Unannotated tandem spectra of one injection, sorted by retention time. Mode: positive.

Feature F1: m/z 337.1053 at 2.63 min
143.0679,4.9
145.0234,5.8
187.9831,7.9
229.0535,6.4
251.9904,9.4
254.9269,7.6
261.0989,9.1
262.9960,8.5
283.0034,6.4
283.9671,14.0
286.9689,6.4
293.9555,7.9
309.2780,10.1
310.9324,5.2
315.0450,7.3
317.1902,9.8
324.9791,8.5
331.2260,8.2
337.1093,100.0

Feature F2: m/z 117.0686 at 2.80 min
115.0507,77.9
117.0672,100.0

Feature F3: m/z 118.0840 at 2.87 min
94.9445,4.3
115.0538,12.2
118.0852,100.0

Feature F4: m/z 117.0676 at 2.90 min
115.0533,51.3
117.0668,100.0

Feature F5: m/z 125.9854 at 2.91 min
84.9570,100.0
97.0244,8.7
115.9621,7.9
116.9725,5.2
120.9783,10.9
123.0199,10.3
125.9861,7.1

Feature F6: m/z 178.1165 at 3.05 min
91.0549,45.1
103.0374,100.0
119.0485,86.2
153.9297,33.3
171.9176,51.0

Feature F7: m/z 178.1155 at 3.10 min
114.9716,100.0
116.9707,50.9
119.0319,38.6
119.0470,87.7
119.1426,64.9
147.9649,47.4
150.0157,40.4
159.9670,43.9
163.0822,54.4
165.0052,59.6
167.0175,86.0
169.9573,73.7
172.9491,59.6
174.9768,56.1

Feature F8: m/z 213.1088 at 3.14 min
84.9584,9.3
99.9844,5.2
106.0348,7.4
121.1000,8.3
125.9846,7.7
137.0936,8.9
141.9618,9.3
143.9957,8.9
148.0007,13.3
148.0851,9.9
149.9365,11.1
155.9701,7.1
162.0030,6.2
167.0101,5.2
167.9535,6.2
172.0016,10.5
173.9041,9.9
174.1314,10.2
177.1575,7.1
183.1283,13.0
190.0834,7.7
191.9933,6.8
195.1269,14.8
210.9528,7.1
213.1079,100.0

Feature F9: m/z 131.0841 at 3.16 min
86.0977,7.3
88.0074,5.5
91.0479,8.1
116.0617,14.7
122.0233,5.7
131.0823,100.0

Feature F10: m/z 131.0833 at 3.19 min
84.0776,3.2
86.0944,15.1
88.0122,5.8
107.0453,6.1
108.9533,5.0
116.9851,3.5
118.9847,5.3
122.0196,5.6
129.0027,5.8
131.0849,100.0

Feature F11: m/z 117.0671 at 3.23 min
115.0510,24.6
117.0670,100.0

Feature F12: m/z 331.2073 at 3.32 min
109.0994,1.8
148.8914,1.3
149.0615,4.4
150.0887,1.9
179.1105,1.1
182.9883,2.3
183.0738,1.0
214.0168,2.1
217.0541,1.8
224.9421,1.5
238.8746,2.0
264.0996,1.5
287.2918,1.4
288.9592,1.7
297.9384,1.3
302.9579,1.5
305.9410,2.0
308.0480,1.1
309.2337,2.3
310.9907,1.5
326.0344,1.1
329.1916,11.7
331.2074,100.0

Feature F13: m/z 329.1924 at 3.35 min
149.0606,20.2
149.1329,17.2
168.1061,20.9
183.0763,30.6
192.8973,14.9
227.0594,16.4
233.0089,14.2
242.1052,15.7
251.1064,26.9
275.1956,15.7
279.0447,26.1
281.1207,13.4
284.0604,15.7
286.9911,20.2
288.0193,17.2
303.9148,17.9
317.0737,23.9
329.1902,100.0

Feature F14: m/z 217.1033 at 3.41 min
105.0264,6.6
154.9433,6.6
169.9451,5.7
192.9971,12.8
194.8791,6.6
197.0747,12.0
213.0338,5.1
215.0808,7.1
217.1036,100.0

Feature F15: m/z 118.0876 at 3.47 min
76.9279,4.2
118.0841,100.0

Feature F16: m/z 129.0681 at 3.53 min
83.0421,3.2
85.0369,4.3
97.9885,4.7
106.9626,3.6
126.0437,4.3
129.0682,100.0

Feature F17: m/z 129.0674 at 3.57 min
88.9508,4.6
97.0046,6.2
114.9711,3.4
129.0677,100.0

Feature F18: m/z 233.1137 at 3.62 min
151.0493,8.8
157.0802,6.3
185.9578,6.9
192.9406,7.9
197.1152,10.4
207.0468,10.4
230.8273,8.8
231.1370,5.0
233.1132,100.0

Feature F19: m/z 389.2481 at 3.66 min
127.1089,6.1
182.9950,6.3
197.0106,6.1
202.0884,4.5
210.8732,5.2
228.0094,7.0
230.9853,5.4
233.1115,5.6
234.9269,5.2
244.8973,6.1
248.9797,8.3
259.1174,5.4
265.0299,5.6
265.0801,5.4
268.9448,5.2
269.1268,4.5
275.9368,5.2
277.0716,4.7
283.2600,4.9
287.0284,4.9
305.0522,7.2
341.9792,12.3
364.9404,3.6
366.7998,7.8
377.8519,6.1
389.2506,100.0

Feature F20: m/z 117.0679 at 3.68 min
115.0510,96.6
117.0704,100.0

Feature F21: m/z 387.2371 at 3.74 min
99.0786,16.9
120.0504,14.0
129.0639,13.4
159.0816,10.5
190.0124,16.3
192.8874,12.2
213.0863,15.1
267.1747,14.5
299.2045,11.0
317.0630,16.9
327.9944,9.3
331.7291,15.7
357.0937,17.4
357.2228,13.4
368.2621,14.0
369.2005,10.5
377.0422,9.9
385.2781,11.6
387.2320,100.0

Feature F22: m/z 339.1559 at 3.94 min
111.0783,10.4
115.0449,6.2
125.1321,9.0
128.9839,7.3
159.0575,7.3
160.0803,5.0
193.0085,7.8
204.9326,8.1
205.9998,9.0
215.9380,5.9
219.0635,6.2
221.1583,10.1
239.0506,6.7
261.1519,4.8
269.9004,6.2
293.0895,8.1
296.1015,7.3
302.0697,7.0
305.0317,9.0
310.0626,6.7
314.9044,7.3
316.8973,7.8
323.9159,6.7
328.8134,5.9
332.0182,5.6
337.1033,37.3
337.2013,10.1
339.1566,100.0

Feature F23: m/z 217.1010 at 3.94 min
80.9350,7.9
125.9917,7.3
147.0217,6.7
160.9896,6.7
163.1373,7.3
166.0538,8.9
181.0422,7.9
190.9513,6.0
193.0027,5.4
202.9542,15.6
217.1031,100.0

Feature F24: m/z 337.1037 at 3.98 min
113.0891,9.3
135.0003,7.0
150.9244,9.7
163.0121,4.9
164.9518,8.6
171.1342,8.4
174.0894,6.3
175.9913,10.2
224.9376,5.8
225.1665,5.1
231.1000,7.4
254.9111,10.9
275.0242,4.4
288.9475,5.3
303.1293,5.1
313.0989,6.0
331.1058,4.4
333.1274,4.4
335.0192,8.1
337.1065,100.0

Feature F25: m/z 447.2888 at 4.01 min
173.0016,4.9
180.9861,6.3
193.0352,7.6
209.0611,7.0
223.1163,5.7
224.0618,4.9
257.0723,4.9
260.1150,9.9
261.1030,4.0
266.0468,6.6
268.0100,4.0
273.8475,5.1
302.1656,5.1
305.0247,5.5
319.0338,3.8
373.7175,3.6
374.1163,10.2
374.9606,6.8
382.9947,4.7
385.2536,4.4
399.0493,7.0
400.9201,5.7
403.9047,6.6
420.2442,4.7
440.0137,3.4
445.2241,5.7
447.2911,100.0

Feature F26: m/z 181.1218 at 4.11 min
79.0516,4.9
84.9619,5.9
97.9700,7.1
113.9615,8.6
125.0577,5.4
131.9751,8.6
135.0765,5.1
135.1140,9.8
137.1239,6.1
159.9683,5.4
163.1132,11.7
181.1201,100.0

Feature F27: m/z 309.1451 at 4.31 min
113.0894,6.7
141.0132,7.0
153.0902,7.0
173.1339,6.7
174.0665,6.4
191.0885,7.9
195.0058,7.0
199.9604,9.1
203.9527,8.8
210.1452,14.6
216.8984,6.1
239.1556,5.8
276.9203,10.6
281.0818,12.2
293.2204,5.8
302.1878,7.3
307.1563,8.8
307.2072,8.8
309.1446,100.0

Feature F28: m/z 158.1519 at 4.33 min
102.0878,20.7
106.9872,5.5
114.9717,5.3
117.0744,5.3
119.0423,5.8
131.0846,10.1
142.0554,8.2
146.9615,6.0
158.1527,100.0

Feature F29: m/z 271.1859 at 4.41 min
167.0312,6.4
189.1142,4.1
223.7724,8.4
230.9027,4.3
237.0334,7.5
248.0962,6.8
249.0967,6.8
253.2144,3.7
260.1313,11.9
271.1854,100.0

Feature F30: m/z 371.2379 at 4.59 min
89.0565,8.2
138.9942,11.8
165.0958,13.7
178.0774,6.9
179.0639,10.5
180.9776,10.8
190.9531,7.8
234.1846,5.9
242.9091,6.2
289.1365,7.8
304.1686,6.9
310.9666,9.8
325.3791,8.2
335.0273,5.9
340.9713,8.2
344.2333,15.7
345.0970,7.8
351.1899,7.8
353.2379,5.9
369.0167,10.1
369.2900,10.1
371.2383,100.0

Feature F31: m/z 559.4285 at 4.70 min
115.0765,13.3
117.0873,100.0
118.0891,18.0
175.1323,94.0
213.1248,24.0
220.0894,14.0
222.9558,26.0
227.1218,26.7
233.1736,32.0
243.0197,19.3
261.1033,20.0
309.2310,16.7
310.2321,14.0
312.9493,14.7
320.8909,18.7
349.2643,23.3
350.2633,15.3
368.2647,21.3
378.1035,20.7
378.9423,14.7
407.2943,17.3
422.9159,11.3
424.8943,13.3
430.4973,22.0
473.1369,12.7
484.8588,14.0
498.9144,11.3
539.7832,12.7
541.3958,38.0
542.5361,16.7
556.4932,10.7
559.4269,31.3

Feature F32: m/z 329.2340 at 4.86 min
90.9793,96.7
149.0612,73.3
184.9374,83.3
206.9966,53.3
238.9103,83.3
240.9837,96.7
253.1664,93.3
265.0671,60.0
282.8599,53.3
295.2154,70.0
299.0359,100.0
305.1258,96.7
311.1859,80.0
327.1205,70.0
327.2642,90.0

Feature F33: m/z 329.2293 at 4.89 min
91.0534,7.0
98.9823,10.6
131.0788,7.0
149.1293,6.0
174.9855,6.0
178.0978,7.7
183.1000,8.0
203.9967,8.7
209.9496,6.3
211.0815,8.0
224.9686,6.0
233.1357,4.8
250.9845,6.0
255.0957,4.8
261.2229,6.3
273.1674,7.0
280.9300,7.0
282.9763,6.3
287.1553,4.1
288.9150,4.3
294.0341,9.2
294.9932,6.5
297.2245,7.7
311.1722,4.1
327.0802,5.6
327.2172,8.7
329.2256,100.0

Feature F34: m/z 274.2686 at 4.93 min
115.0743,5.7
153.0710,8.7
157.0178,4.9
203.0738,4.4
209.0189,4.9
230.1089,5.7
249.0737,11.7
254.2537,6.0
256.2573,17.2
270.9583,8.2
274.2724,100.0

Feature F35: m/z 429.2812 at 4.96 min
80.9459,6.8
117.0697,6.1
120.0784,10.7
158.9049,10.4
207.7721,5.5
223.0621,8.7
247.0759,8.7
254.1237,9.7
255.1163,5.5
258.8648,5.2
268.0245,8.7
273.9629,6.5
287.1440,6.8
294.9967,7.1
316.9582,6.1
323.1843,8.7
329.8232,7.4
330.0186,7.1
355.0346,7.1
366.9656,7.1
367.1246,9.7
376.4628,7.8
377.2057,17.2
380.4178,8.4
384.9968,6.5
388.2292,7.4
395.2284,7.8
409.0901,7.1
410.0182,7.8
411.0242,7.8
427.2617,9.1
429.2784,100.0

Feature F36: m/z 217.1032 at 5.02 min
110.9128,7.5
137.9621,7.5
159.1158,15.4
196.0044,8.2
201.0416,6.2
217.1033,100.0

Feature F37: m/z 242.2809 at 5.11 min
85.0970,9.0
134.9739,6.1
155.9809,6.9
201.8639,4.9
202.0512,10.2
237.0508,4.9
242.2840,100.0

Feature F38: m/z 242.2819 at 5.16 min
91.0532,9.0
141.0380,7.9
145.9491,10.6
190.0009,10.6
198.9949,8.7
199.1153,4.2
210.1048,8.7
221.0285,7.7
242.2820,100.0

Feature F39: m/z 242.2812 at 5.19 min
99.1141,10.0
108.0889,10.0
155.9718,8.0
171.1112,5.3
172.0015,10.6
182.9079,8.6
189.1640,10.0
213.1079,6.3
215.9938,5.3
242.2813,100.0

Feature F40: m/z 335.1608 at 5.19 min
84.9419,4.1
123.0738,5.2
133.0802,5.9
150.0665,4.7
163.0663,3.5
171.1130,4.3
185.0696,5.0
196.1345,4.8
208.9165,3.6
228.2019,4.5
265.0233,3.8
279.2303,3.1
287.8308,5.9
288.0920,4.3
292.9517,5.7
293.1465,7.3
295.1872,4.7
304.9510,3.6
308.1880,4.7
313.3431,3.8
314.0889,5.2
335.1612,100.0

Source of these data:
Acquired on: maXis
Study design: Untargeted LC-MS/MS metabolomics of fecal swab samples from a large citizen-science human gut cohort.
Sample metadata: run type: blank
Project: AmericanGut3K dataset
